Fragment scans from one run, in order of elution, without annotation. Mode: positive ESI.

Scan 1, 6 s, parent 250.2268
124.082  5
124.088  19
165.126  3
166.131  50
167.159  13
208.180  46
250.225  100

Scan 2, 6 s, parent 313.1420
65.039  6
91.056  67
149.024  100
205.084  24
228.905  2
271.158  4
294.881  6
313.144  46

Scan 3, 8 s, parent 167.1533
62.977  4
65.038  11
66.046  4
67.050  6
68.046  6
69.066  5
83.057  16
83.083  4
84.076  9
91.059  4
93.055  4
93.068  6
97.057  10
108.076  100
108.104  5
110.081  11
121.059  7
121.079  7
121.094  5
125.071  10
125.100  93
131.077  12
135.028  9
139.065  5
149.016  18
149.029  5
149.067  5

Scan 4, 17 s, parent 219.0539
54.986  7
98.972  100
116.983  2
158.990  22
159.027  38
177.005  4
177.040  3
201.068  7
219.051  6

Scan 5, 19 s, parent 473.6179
87.038  9
89.058  33
95.044  21
103.036  11
103.072  11
111.042  8
133.081  49
151.091  9
177.109  30
195.110  13
195.121  10
235.109  7
239.138  15
243.115  8
251.139  8
283.168  25
341.165  30
351.176  12
360.195  7
371.208  39
375.192  12
415.230  40
446.235  11
459.256  13
462.254  65
464.754  15
467.925  100
468.271  24

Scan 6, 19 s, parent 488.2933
87.053  5
89.061  12
95.047  3
103.041  4
131.071  8
133.085  28
137.056  3
147.068  6
155.066  4
177.112  14
199.094  7
221.142  16
239.147  5
283.182  11
307.183  5
309.197  9
327.196  8
331.171  10
371.220  4
415.250  11
415.270  7
416.274  6
459.260  3
471.275  13
476.946  51
477.280  7
482.948  8
488.296  100

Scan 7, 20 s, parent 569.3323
87.048  2
89.063  8
103.042  3
117.095  2
131.070  3
133.086  13
155.070  3
177.111  10
195.118  2
221.139  3
243.115  3
283.177  4
327.188  3
327.202  4
331.185  3
371.236  5
385.211  2
419.236  6
463.252  3
543.316  2
547.332  3
551.815  3
552.300  22
556.327  5
560.584  6
560.820  57
564.839  12
569.334  100

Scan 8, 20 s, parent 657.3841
89.062  4
103.040  1
133.087  8
147.064  1
177.115  3
195.128  1
239.145  2
241.116  1
263.156  1
283.181  3
309.203  1
331.168  2
341.192  3
371.231  2
375.202  3
415.260  5
432.279  2
551.320  1
595.856  1
622.345  1
629.874  1
630.852  2
639.880  1
640.356  8
648.871  32
652.890  2
655.288  2
657.386  100

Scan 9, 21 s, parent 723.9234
89.062  5
133.086  10
177.114  4
221.133  4
283.178  4
283.195  4
287.150  7
321.126  5
327.216  4
365.136  3
453.209  10
508.279  2
644.832  7
685.870  5
686.850  2
693.811  6
693.853  4
694.841  2
697.399  11
706.377  2
706.729  6
712.414  17
714.908  4
715.420  7
715.430  4
718.099  6
718.119  2
723.922  100

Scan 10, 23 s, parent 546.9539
120.964  30
136.936  6
136.944  15
178.880  4
202.974  14
218.942  17
284.973  29
292.880  16
300.938  19
300.957  8
366.977  9
382.927  3
382.955  32
448.987  17
464.939  33
464.978  14
546.955  100

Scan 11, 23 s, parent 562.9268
89.062  45
111.046  11
133.081  67
136.938  62
218.935  16
218.945  8
234.926  24
239.146  8
287.148  67
300.945  65
415.245  32
501.822  24
545.814  99
545.847  74
554.330  100
554.340  38
562.922  50

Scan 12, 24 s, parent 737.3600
177.108  1
720.428  5
731.397  4
737.360  100

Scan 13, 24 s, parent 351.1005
104.992  3
112.892  4
136.939  2
269.000  10
269.079  3
288.883  1
351.101  100

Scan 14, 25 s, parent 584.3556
89.063  5
133.086  24
175.094  5
195.121  6
243.119  9
283.170  9
331.180  3
419.236  11
567.335  39
575.842  65
584.357  100

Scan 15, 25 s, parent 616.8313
89.062  6
133.085  5
155.068  6
321.135  5
365.152  4
497.248  15
608.294  7
608.318  18
616.837  100

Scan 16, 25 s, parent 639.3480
89.061  4
358.118  6
497.242  14
541.263  11
629.274  12
630.335  15
630.830  47
639.343  100

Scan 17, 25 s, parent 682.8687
89.062  4
133.093  10
409.189  5
453.214  11
497.236  20
576.768  3
674.346  10
674.369  6
682.873  100

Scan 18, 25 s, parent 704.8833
133.087  3
696.348  11
696.364  4
704.881  100

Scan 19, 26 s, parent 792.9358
177.114  5
792.938  100

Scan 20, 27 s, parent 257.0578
59.054  9
70.069  3
89.033  17
98.980  10
102.093  8
105.036  4
106.031  4
115.056  13
116.060  17
117.066  9
119.052  9
128.062  14
131.050  5
131.084  63
141.069  19
144.047  8
144.058  17
159.079  100
163.077  10
164.074  18
164.087  8
173.128  90
196.953  69
214.956  6
239.136  6
239.186  12
240.145  3
257.060  58

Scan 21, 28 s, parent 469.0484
89.063  4
175.097  2
176.877  2
318.837  10
406.880  4
451.926  4
469.045  100

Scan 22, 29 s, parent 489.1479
257.095  4
273.092  6
274.099  11
426.952  5
431.094  100
489.151  6

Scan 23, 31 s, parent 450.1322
143.151  2
155.068  9
181.064  10
182.074  7
245.026  15
245.043  7
329.975  1
330.004  5
339.068  37
371.887  1
390.094  10
432.887  2
433.194  9
450.136  100

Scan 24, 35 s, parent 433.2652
107.086  4
108.090  2
119.086  44
120.090  25
135.081  18
136.084  11
147.065  2
281.140  5
282.144  8
398.206  2
415.213  4
416.216  100

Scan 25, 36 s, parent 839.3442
425.134  12
437.185  2
453.169  100
839.340  14

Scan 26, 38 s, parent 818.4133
119.084  12
281.138  4
295.123  3
387.180  16
404.206  19
415.213  100
432.240  49
437.186  2
438.195  2
818.417  34

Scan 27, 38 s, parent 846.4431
119.086  13
135.080  4
281.138  7
295.118  2
397.201  2
415.211  100
432.238  46
846.441  20

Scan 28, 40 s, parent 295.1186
97.028  3
105.068  22
133.066  100
139.119  11
161.097  16
165.085  24
179.141  12
277.117  5
277.215  60

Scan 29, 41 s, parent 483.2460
69.047  22
119.082  8
119.093  2
135.077  4
415.212  31
483.250  100

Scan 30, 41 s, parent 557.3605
119.091  7
143.117  19
143.154  100
363.129  6
437.196  60
453.155  18
497.150  2
497.186  5
497.208  15
504.105  9
545.683  2

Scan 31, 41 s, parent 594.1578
149.021  8
193.052  7
385.084  6
577.111  22
577.141  100
594.162  86

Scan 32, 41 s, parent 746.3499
119.086  12
135.082  4
149.062  5
279.125  3
281.138  6
332.157  6
360.119  3
397.211  3
415.211  100
432.241  40
746.358  10

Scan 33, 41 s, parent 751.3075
337.105  22
437.195  100
751.305  14

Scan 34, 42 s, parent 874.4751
119.086  8
281.137  3
415.212  59
443.209  11
460.271  100
874.463  12

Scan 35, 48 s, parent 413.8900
88.116  5
111.042  3
119.084  52
133.070  21
135.083  10
261.112  12
263.127  100
279.124  48
280.131  2
313.115  13
313.129  28
369.183  28
397.201  49

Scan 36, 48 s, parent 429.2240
83.056  4
88.114  2
98.989  12
107.082  2
117.070  3
119.087  42
133.098  24
149.104  3
175.019  4
208.948  2
208.959  11
257.064  14
271.077  13
272.081  3
309.183  11
313.119  72
318.923  17
318.940  4
324.974  4
360.977  16
368.968  5
369.160  6
369.188  100
370.195  8

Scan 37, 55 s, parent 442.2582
91.054  1
100.114  4
119.086  21
129.053  1
133.063  1
135.078  2
159.114  2
187.114  1
199.111  2
207.098  2
217.125  1
247.131  3
263.127  6
397.205  23
407.262  1
442.261  100

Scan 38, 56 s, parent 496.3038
100.112  7
329.974  3
365.134  4
437.191  15
496.305  100

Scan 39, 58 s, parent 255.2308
55.059  27
69.079  37
83.090  16
99.082  18
111.083  38
139.111  42
145.097  22
149.134  55
154.092  100
171.039  12
195.077  12
195.122  88
209.152  26
213.094  39
213.182  26
219.145  13
219.203  33
219.225  27
237.189  55
237.201  41
237.217  28

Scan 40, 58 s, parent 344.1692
80.974  3
98.984  10
105.031  2
152.065  3
153.068  4
163.077  10
164.076  14
174.992  9
215.024  6
228.090  3
233.037  6
251.002  14
251.038  5
327.011  22
327.078  100
327.192  5
327.292  2

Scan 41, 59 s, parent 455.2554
59.064  19
143.116  6
143.152  3
143.166  1
335.125  2
411.145  2
455.259  100

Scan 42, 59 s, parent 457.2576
133.096  15
161.134  100
161.150  50
397.225  79

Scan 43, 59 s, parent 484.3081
69.039  7
88.113  100
119.082  5
133.089  15
283.176  22
484.312  34

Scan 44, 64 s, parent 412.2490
55.055  2
83.088  11
100.112  74
133.066  5
160.988  2
199.114  5
412.254  100

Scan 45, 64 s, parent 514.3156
83.084  2
100.115  16
119.086  8
135.079  6
358.131  5
415.208  23
454.150  4
514.316  100

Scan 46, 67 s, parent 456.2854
59.064  100
60.068  8
60.083  6
88.115  13
98.102  2
119.087  8
135.079  5
138.127  4
156.139  57
161.103  4
207.104  2
263.128  30
291.918  5
333.998  5
344.941  19
346.923  6
371.173  9
396.239  4
397.202  63
437.997  9

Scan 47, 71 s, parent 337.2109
59.064  100
98.979  7
119.086  12
126.087  8
129.074  10
133.067  14
139.090  11
142.079  5
157.105  33
159.120  19
216.950  50
235.153  7
236.145  10
251.150  4
276.999  15
277.228  19
279.095  35
279.118  11
295.144  8
295.173  15
296.158  15
318.993  12
319.193  16
319.217  4

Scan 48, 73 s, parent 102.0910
57.070  2
58.068  14
60.048  100
60.084  20
72.084  3
74.099  9
84.084  2
102.094  99

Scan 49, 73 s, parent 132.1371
58.069  10
72.085  5
74.062  2
86.098  70
90.089  8
100.110  3
100.117  3
114.129  6
115.081  1
115.092  2
115.135  1
132.139  100

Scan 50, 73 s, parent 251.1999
113.951  18
124.084  11
133.064  12
149.026  100
149.060  25
152.065  8
167.053  13
167.104  9
177.055  18
177.060  9
191.183  7
205.122  34
209.138  49
209.182  34
233.112  39
251.197  27

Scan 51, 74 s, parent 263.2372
82.999  40
101.010  60
101.946  24
104.992  41
105.068  4
113.060  13
132.142  27
133.063  25
133.095  5
141.072  5
143.020  49
143.054  100
147.110  14
203.037  17
203.079  48
203.110  54
245.196  31

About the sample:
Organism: Homo sapiens
Material: white adipose tissue
Dose: 1 uM
Time: 7 days
Method: positive ion mode
Dataset: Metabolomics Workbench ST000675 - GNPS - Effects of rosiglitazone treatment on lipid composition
